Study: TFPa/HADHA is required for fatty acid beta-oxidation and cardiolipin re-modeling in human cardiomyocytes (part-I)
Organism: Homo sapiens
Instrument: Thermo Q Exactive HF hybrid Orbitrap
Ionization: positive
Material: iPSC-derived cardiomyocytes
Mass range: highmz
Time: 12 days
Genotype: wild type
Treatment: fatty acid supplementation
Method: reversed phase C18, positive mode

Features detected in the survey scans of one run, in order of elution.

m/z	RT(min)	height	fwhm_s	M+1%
1675.090	5.19	1.1e5	2	-
1571.638	5.19	1.1e5	5	-
1534.655	5.19	1.1e5	2	51
1615.615	5.19	1.0e5	2	110
1219.329	5.19	9.7e4	2	-
1609.621	5.19	9.7e4	3	-
1624.602	5.19	9.2e4	6	98
1600.627	5.19	9.0e4	3	134
1964.908	5.19	7.3e4	3	-
1634.604	5.19	7.3e4	2	-
1596.601	5.19	6.3e4	4	114
1650.592	5.19	5.8e4	4	96
1932.922	5.19	5.3e4	4	-
1460.142	5.20	1.6e5	4	94
1701.114	5.20	1.1e5	2	114
1204.341	5.20	8.0e4	3	-
1627.614	5.20	7.8e4	5	-
1629.627	5.20	7.3e4	2	-
1233.334	5.20	7.2e4	3	-
1582.622	5.20	6.9e4	4	-
1653.618	5.20	6.3e4	2	-
1216.340	5.20	6.0e4	3	-
1245.818	5.20	4.8e4	2	-
1661.588	5.20	4.6e4	6	-
1254.825	5.20	4.3e4	3	-
1234.322	5.20	4.1e4	3	129
1283.795	5.20	2.6e5	3	76
1679.143	5.20	2.4e5	2	89
1725.108	5.20	9.9e4	3	77
1663.115	5.20	8.9e4	4	-
1751.124	5.20	6.9e4	2	105
1641.606	5.20	6.8e4	5	-
1748.091	5.20	6.6e4	2	-
1219.826	5.20	6.3e4	3	-
1623.110	5.20	6.2e4	3	-
1657.158	5.21	3.1e5	2	83
1703.133	5.21	3.0e5	3	94
1727.128	5.21	1.3e5	2	108
1243.802	5.21	1.2e5	4	-
1805.170	5.21	1.1e5	2	-
1678.111	5.21	1.1e5	4	-
1665.142	5.21	7.8e4	2	110
1721.149	5.21	6.1e4	2	-
1643.166	5.22	2.6e5	2	64
1683.182	5.22	2.6e5	3	89
1778.156	5.22	7.8e4	2	-
1449.167	5.22	3.1e5	1	-
1489.167	5.22	2.8e5	5	83
1612.201	5.22	2.8e5	3	74
1626.179	5.22	1.8e5	2	75
1654.215	5.22	1.6e5	3	66
1451.175	5.22	1.5e5	2	-
1572.151	5.22	1.1e5	2	-
1670.184	5.22	8.8e4	2	-
1539.644	5.22	8.4e4	2	-
1551.641	5.22	5.9e4	2	-
1933.911	5.22	5.0e4	1	84
1636.080	5.23	1.5e5	2	-
1661.090	5.23	8.9e4	2	114
1700.174	5.23	8.8e4	3	-
1507.620	5.23	8.3e4	2	-
1488.061	5.23	7.0e4	2	-
1517.616	5.24	1.7e5	2	-
1870.871	5.24	9.6e4	3	-
1911.394	5.24	6.5e4	3	-
1442.095	5.25	3.6e5	3	88
1483.080	5.25	3.2e5	6	-
1630.211	5.25	2.8e5	4	71
1474.573	5.25	2.5e5	3	-
1513.066	5.25	2.3e5	3	135
1836.329	5.25	2.2e5	3	-
1832.289	5.25	2.2e5	3	-
1530.077	5.25	2.0e5	3	-
1868.862	5.25	2.0e5	4	-
1398.026	5.25	1.9e5	4	89
1646.204	5.25	1.8e5	6	-
1532.096	5.25	1.4e5	3	61
1473.564	5.25	1.2e5	3	-
1470.541	5.26	1.8e5	2	-
1820.794	5.26	1.6e5	2	234
1875.830	5.26	1.5e5	4	-
1833.803	5.26	1.3e5	3	-
1865.833	5.26	1.2e5	2	-
1485.997	5.27	7.2e4	2	-
1869.368	5.27	2.1e5	3	-
1644.190	5.27	2.0e5	2	-
1586.071	5.28	2.4e5	2	-
1881.847	5.28	1.8e5	5	-
1647.209	5.28	1.7e5	6	-
1650.166	5.30	2.1e5	3	137
1589.092	5.31	3.2e5	3	-
1851.376	5.31	1.4e5	3	-
1891.377	5.31	1.4e5	4	228
1424.044	5.31	1.3e5	4	-
1863.373	5.32	3.2e5	2	-
1857.359	5.32	2.9e5	2	107
1612.089	5.32	2.7e5	3	-
1878.350	5.32	3.1e5	2	-
1608.124	5.32	3.0e5	3	93
1495.588	5.32	3.0e5	2	-
1878.861	5.33	3.3e5	4	-
1487.605	5.33	1.7e5	2	-
1883.374	5.34	2.7e5	3	143
1425.054	5.34	1.1e5	5	-
1897.898	5.35	3.1e5	3	-
1904.397	5.36	1.4e5	4	-
1492.196	5.37	2.5e5	3	-
1597.380	5.39	3.2e5	3	-
1436.073	5.39	2.2e5	4	-
1927.918	5.39	2.1e5	5	-
1539.632	5.39	1.8e5	3	-
1926.437	5.41	3.2e5	3	132
1946.411	5.42	3.4e5	3	181
1968.430	5.43	3.6e5	3	133
1943.436	5.43	3.5e5	4	112
1569.661	5.43	3.3e5	2	-
1971.916	5.43	2.8e5	2	-
1980.940	5.43	1.7e5	5	186
1941.922	5.43	1.5e5	2	-
1958.435	5.44	3.4e5	2	-
1591.114	5.44	1.7e5	5	-
1629.174	5.45	2.9e5	2	-
1980.426	5.45	2.6e5	3	158
1993.931	5.46	3.3e5	1	-
1983.921	5.46	3.2e5	2	-
1959.413	5.46	2.7e5	3	-
1984.426	5.46	2.5e5	4	75
1642.174	5.46	2.4e5	2	151
1976.933	5.46	2.3e5	6	-
1977.410	5.46	2.1e5	4	-
1582.671	5.46	2.0e5	6	-
1985.922	5.46	1.7e5	7	-
1543.218	5.48	3.5e5	2	-
1597.655	5.48	2.1e5	6	90
1590.154	5.48	1.9e5	2	-
1606.673	5.48	1.6e5	2	-
1213.375	5.48	1.5e5	4	128
1974.426	5.48	1.8e5	5	121
1634.137	5.49	1.8e5	2	95
1987.920	5.49	1.7e5	3	-
1370.092	5.49	1.7e5	2	78
1996.419	5.49	1.6e5	5	79
1600.629	5.49	1.4e5	3	-
1623.630	5.49	1.2e5	4	-
1614.110	5.49	8.7e4	3	-
1320.080	5.50	3.2e5	2	80
1606.113	5.50	3.1e5	6	128
1498.121	5.50	2.9e5	5	-
1532.084	5.50	2.5e5	6	-
1971.427	5.50	2.2e5	3	-
1482.067	5.50	2.1e5	3	119
1453.090	5.50	2.0e5	8	-
1975.911	5.50	1.8e5	3	-
1975.422	5.50	1.6e5	5	-
1328.067	5.50	1.6e5	2	-
1967.423	5.50	1.6e5	6	-
1955.409	5.50	1.5e5	4	-
1964.419	5.50	1.3e5	7	-
1592.615	5.50	1.3e5	4	-
1612.634	5.50	1.3e5	3	-
1977.923	5.50	1.0e5	6	-
1632.226	5.50	9.2e4	3	-
1656.133	5.50	8.7e4	2	-
1255.822	5.50	7.3e4	3	-
1612.149	5.51	2.9e5	5	-
1973.919	5.51	2.3e5	5	-
1989.922	5.51	1.6e5	3	-
1588.649	5.51	1.6e5	3	-
1585.644	5.51	1.4e5	3	-
1984.412	5.51	1.3e5	4	129
1481.125	5.51	1.1e5	3	-
1231.353	5.51	1.1e5	4	-
1934.916	5.51	9.9e4	5	-
1983.436	5.52	2.2e5	5	-
1973.427	5.52	2.1e5	4	-
1621.091	5.52	1.7e5	2	-
1625.111	5.52	1.4e5	5	-
1590.627	5.52	1.2e5	6	111
1996.907	5.52	1.1e5	4	113
1615.629	5.52	9.8e4	2	132
1214.856	5.52	7.9e4	3	-
1970.433	5.52	2.5e5	2	-
1543.139	5.52	2.2e5	2	-
1592.126	5.52	1.9e5	2	-
1609.654	5.52	1.9e5	5	76
1965.925	5.52	1.8e5	4	-
1581.654	5.52	1.7e5	3	-
1607.652	5.52	1.7e5	4	-
1952.911	5.52	1.7e5	6	123
1938.416	5.52	1.6e5	4	-
1991.430	5.52	1.6e5	6	97
1941.911	5.52	1.5e5	4	141
1991.929	5.52	1.5e5	5	-
1945.932	5.52	1.5e5	3	-
1949.920	5.52	1.4e5	4	-
1624.630	5.52	1.4e5	3	-
1967.908	5.52	1.4e5	6	-
1977.427	5.52	1.1e5	6	193
1621.644	5.52	1.0e5	2	60
1580.648	5.52	9.1e4	3	-
1548.623	5.52	8.5e4	4	-
1906.894	5.52	7.5e4	3	-
1474.076	5.52	5.9e4	6	-
1599.664	5.53	3.6e5	3	-
1468.072	5.53	3.4e5	3	79
1573.504	5.53	3.0e5	4	-
1584.679	5.53	2.8e5	2	-
1586.663	5.53	2.7e5	2	-
1572.641	5.53	2.6e5	6	86
1978.930	5.53	2.6e5	2	69
1500.101	5.53	2.4e5	6	-
1587.641	5.53	2.4e5	4	-
1987.455	5.53	2.3e5	2	-
1576.634	5.53	2.2e5	2	91
1570.667	5.53	2.2e5	4	94
1963.417	5.53	2.0e5	4	-
1965.445	5.53	1.9e5	2	-
1952.416	5.53	1.9e5	2	68
1957.913	5.53	1.9e5	5	104
1994.923	5.53	1.8e5	2	-
1945.418	5.53	1.8e5	4	73
1989.434	5.53	1.7e5	4	-
1935.925	5.53	1.7e5	2	80
1940.414	5.53	1.7e5	4	-
1966.412	5.53	1.6e5	8	-
1988.960	5.53	1.6e5	1	-
1932.912	5.53	1.5e5	3	140
1602.624	5.53	1.4e5	3	138
1205.371	5.53	1.4e5	3	78
1942.428	5.53	1.4e5	3	158
1563.636	5.53	1.4e5	3	124
1619.630	5.53	1.2e5	2	-
1930.914	5.53	1.1e5	3	-
1231.857	5.53	6.0e4	3	158
1617.616	5.53	5.9e4	5	-
1618.642	5.53	5.1e4	5	-
1927.914	5.54	1.1e5	5	83
1236.336	5.54	4.9e4	3	-
1923.911	5.55	1.6e5	3	90
1931.394	5.55	1.1e5	3	-
1911.388	5.55	9.8e4	3	-
1527.616	5.55	9.1e4	3	-
1207.355	5.55	8.7e4	3	-
1560.649	5.56	3.5e5	3	48
1538.606	5.56	1.1e5	4	65
1919.397	5.56	9.8e4	3	-
1550.651	5.56	9.8e4	2	-
1559.618	5.56	9.6e4	3	-
1215.389	5.56	9.3e4	2	-
1615.216	5.56	8.5e4	2	-
1924.405	5.57	1.5e5	3	92
1279.825	5.57	1.5e5	5	54
1921.395	5.57	1.3e5	3	-
1934.398	5.57	1.2e5	4	121
1913.371	5.57	1.1e5	2	93
1890.376	5.57	9.0e4	2	-
1530.605	5.57	8.8e4	3	-
1456.075	5.57	3.7e5	3	89
1551.627	5.57	1.7e5	4	-
1542.606	5.57	1.4e5	2	196
1901.380	5.57	1.3e5	2	118
1964.880	5.57	1.2e5	4	-
1632.224	5.57	1.2e5	2	70
1531.054	5.57	1.1e5	3	-
1554.593	5.57	9.2e4	4	-
1890.863	5.57	8.6e4	2	-
1972.885	5.57	6.0e4	3	-
1331.817	5.58	3.2e5	4	83
1309.835	5.58	3.1e5	6	69
1471.095	5.58	2.6e5	3	-
1926.875	5.58	2.3e5	6	91
1939.896	5.58	2.0e5	5	-
1915.375	5.58	1.9e5	4	-
1915.870	5.58	1.7e5	5	-
1962.887	5.58	1.6e5	3	-
1892.857	5.58	1.3e5	2	-
1937.882	5.58	1.2e5	4	-
1892.351	5.58	1.2e5	3	122
1881.862	5.58	1.2e5	2	62
1882.362	5.58	1.0e5	5	-
1902.868	5.58	8.3e4	3	139
1974.375	5.58	7.7e4	2	-
1546.607	5.58	5.4e4	6	-
1928.371	5.59	2.6e5	6	-
1533.586	5.59	2.0e5	3	-
1951.877	5.59	1.5e5	3	136
1567.608	5.59	1.3e5	3	-
1452.129	5.59	1.1e5	3	-
1521.581	5.59	5.9e4	3	139
1940.872	5.60	2.9e5	6	185
1965.371	5.60	8.3e4	3	114
1545.099	5.61	3.5e5	4	-
1916.373	5.61	1.9e5	5	122
1964.852	5.61	1.3e5	3	-
1950.362	5.61	1.3e5	4	128
1605.165	5.61	1.3e5	4	-
1925.867	5.61	1.2e5	7	-
1897.374	5.61	1.1e5	7	124
1536.394	5.62	3.5e5	4	89
1482.086	5.62	2.6e5	3	121
1493.063	5.62	2.6e5	5	-
1894.361	5.62	1.8e5	4	123
1536.459	5.62	1.8e5	3	-
1905.364	5.62	1.7e5	6	155
1570.079	5.62	1.6e5	4	-
1487.293	5.62	1.6e5	4	-
1540.581	5.62	5.2e4	3	-
1574.041	5.63	3.2e5	5	86
1606.193	5.63	3.0e5	3	-
1896.871	5.63	2.4e5	4	-
1569.580	5.63	2.2e5	5	-
1947.337	5.63	2.2e5	3	118
1938.862	5.63	1.9e5	4	145
1536.605	5.63	1.7e5	6	-
1958.380	5.63	1.7e5	2	-
1443.044	5.63	1.4e5	6	-
1485.108	5.63	1.4e5	7	-
1961.853	5.63	1.4e5	4	-
1968.371	5.63	1.3e5	6	115
1912.873	5.63	1.2e5	7	-
1900.368	5.63	1.2e5	4	-
1550.110	5.63	3.6e5	7	-
1470.092	5.63	3.3e5	6	-
1952.858	5.63	2.1e5	4	184
1512.319	5.63	1.8e5	3	96
1912.364	5.63	1.6e5	3	-
1946.357	5.63	1.4e5	3	-
1960.854	5.63	6.7e4	4	-
1959.356	5.63	6.3e4	6	-
1896.375	5.64	2.2e5	6	-
1927.364	5.64	1.9e5	2	-
1557.581	5.64	1.7e5	3	-
1571.587	5.64	1.4e5	4	131
1550.574	5.64	1.3e5	4	-
1685.155	5.64	1.3e5	3	112
1965.868	5.64	1.1e5	4	138
1941.370	5.65	2.8e5	6	-
1534.598	5.65	2.6e5	3	94
1929.367	5.65	2.3e5	6	149
1957.882	5.65	1.9e5	2	57
1949.853	5.65	1.4e5	4	-
1556.582	5.65	1.1e5	3	-
1543.585	5.65	1.0e5	3	-
1946.877	5.65	9.8e4	2	-
1968.874	5.65	9.5e4	3	164
1963.867	5.65	8.9e4	4	-
1439.158	5.66	3.0e5	7	-
1963.364	5.66	7.6e4	3	-
1567.601	5.66	5.4e4	4	-
1522.607	5.67	1.3e5	2	-
1545.594	5.67	1.2e5	2	184
1560.618	5.67	1.0e5	2	-
1573.627	5.67	6.3e4	3	-
1795.728	5.67	5.7e4	2	99
1602.149	5.67	2.9e5	2	85
1510.611	5.67	8.1e4	2	121
1794.232	5.67	6.6e4	2	-
1599.217	5.68	3.4e5	3	35
1616.233	5.68	1.9e5	4	77
1307.793	5.68	1.2e5	2	-
1502.611	5.68	1.1e5	3	-
1958.410	5.68	9.6e4	2	-
1934.403	5.68	8.8e4	5	-
1913.394	5.68	8.7e4	2	-
1600.115	5.68	8.1e4	2	93
1301.781	5.68	7.9e4	2	-
1566.627	5.68	7.9e4	2	-
1549.628	5.68	7.9e4	5	-
1783.230	5.68	5.8e4	3	94
1799.239	5.68	5.7e4	3	-
1623.202	5.68	5.5e4	6	-
1873.894	5.68	4.7e4	6	-
1870.893	5.68	4.7e4	4	-
1279.824	5.68	4.5e4	2	-
1634.245	5.69	2.4e5	4	84
1981.357	5.69	1.8e5	4	102
1540.627	5.69	1.4e5	2	-
1261.804	5.69	1.3e5	6	-
1569.220	5.69	1.2e5	5	-
1544.622	5.69	1.1e5	2	-
1925.399	5.69	1.1e5	7	106
1937.904	5.69	1.0e5	6	-
1916.892	5.69	1.0e5	4	-
1935.894	5.69	1.0e5	7	-
1527.622	5.69	9.4e4	2	-
1552.614	5.69	9.0e4	4	-
1648.217	5.69	8.5e4	2	-
1890.376	5.69	8.2e4	5	-
1455.153	5.69	8.1e4	3	-
1897.400	5.69	7.8e4	2	-
1876.389	5.69	5.2e4	5	-
1518.601	5.70	9.4e4	5	-
1515.605	5.70	8.5e4	5	-
1507.614	5.70	7.9e4	3	-
1771.238	5.70	5.9e4	3	-
1914.391	5.71	1.3e5	6	-
1913.878	5.71	1.3e5	11	119
1882.373	5.71	8.5e4	3	121
1593.117	5.71	7.3e4	6	-
1512.608	5.71	6.6e4	6	-
